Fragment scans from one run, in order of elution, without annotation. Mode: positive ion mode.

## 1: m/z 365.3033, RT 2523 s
109.0501:58 123.1652:67 137.0869:51 151.1785:84 211.1922:74 225.1347:59 239.2299:61 263.2726:53 267.2906:115 307.2511:54 309.2828:129 329.3618:133 347.3646:999 348.4009:60

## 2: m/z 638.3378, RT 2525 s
325.2303:59 378.7871:54 518.4158:69 562.5602:48 564.2496:70 578.4655:100 580.4173:120 581.3130:156 582.3130:999 602.5145:87 603.5283:85 608.5326:49 620.3441:397 621.3979:588

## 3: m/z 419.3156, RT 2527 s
85.0981:161 127.0656:687 149.1389:40 275.1036:999 293.1803:333

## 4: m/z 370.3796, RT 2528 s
102.0915:632 115.0628:164 120.1370:159 158.1225:162 181.8377:156 195.0357:645 252.8591:157 282.3159:357 301.0395:157 322.3485:173 325.3315:449 328.0829:356 340.3567:678 352.3594:999

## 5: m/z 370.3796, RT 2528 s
102.1084:47 202.0793:45 239.9381:38 282.2754:59 314.3557:135 324.3988:88 325.3748:63 328.3455:54 329.0945:39 342.4198:92 352.3516:854 353.2595:178 362.2985:41 370.3759:999

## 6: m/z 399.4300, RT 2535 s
199.0710:146 231.1758:60 255.1759:266 273.1997:70 299.1712:999 321.2032:69 381.3935:436 382.3700:102

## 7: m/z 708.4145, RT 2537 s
184.0680:999 185.0215:352 553.5266:182 567.6733:210 588.6976:361 589.5861:456 610.6806:287 623.5701:288 632.3383:346 647.8739:228 650.5719:223 689.6964:367 690.6658:698 691.6111:985

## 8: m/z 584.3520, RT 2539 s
205.1541:47 207.1395:45 323.1732:170 361.2846:91 371.1932:206 373.3117:272 401.2014:61 521.4631:46 524.4594:56 565.5118:159 566.6605:558 567.5236:999

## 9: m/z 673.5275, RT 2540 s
184.0804:999 340.0998:47 614.6270:52 617.4463:182 655.6244:224 656.5872:63

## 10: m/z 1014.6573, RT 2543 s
510.5947:215 528.5215:999 529.3795:90 690.5841:395 851.6801:70 852.7327:614 929.6648:101 953.8143:45 982.3971:42 996.8375:156

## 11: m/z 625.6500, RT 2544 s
312.3251:471 313.3387:999 314.3370:512 607.3662:42

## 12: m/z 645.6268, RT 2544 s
95.8771:465 102.1278:552 109.1009:476 117.0696:949 133.0861:934 155.8564:377 184.0726:663 316.8567:390 425.4099:396 486.9585:399 533.3876:839 562.0739:420 598.5129:999 613.5450:394

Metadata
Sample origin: Homo sapiens
Instrument: LTQ Orbitrap Velos
Extract: MPLEx chloroform/methanol, lipid phase
Material: primary human airway epithelial cells
Method: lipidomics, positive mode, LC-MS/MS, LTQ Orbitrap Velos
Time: 36 h
Treatment: mock infection
Study: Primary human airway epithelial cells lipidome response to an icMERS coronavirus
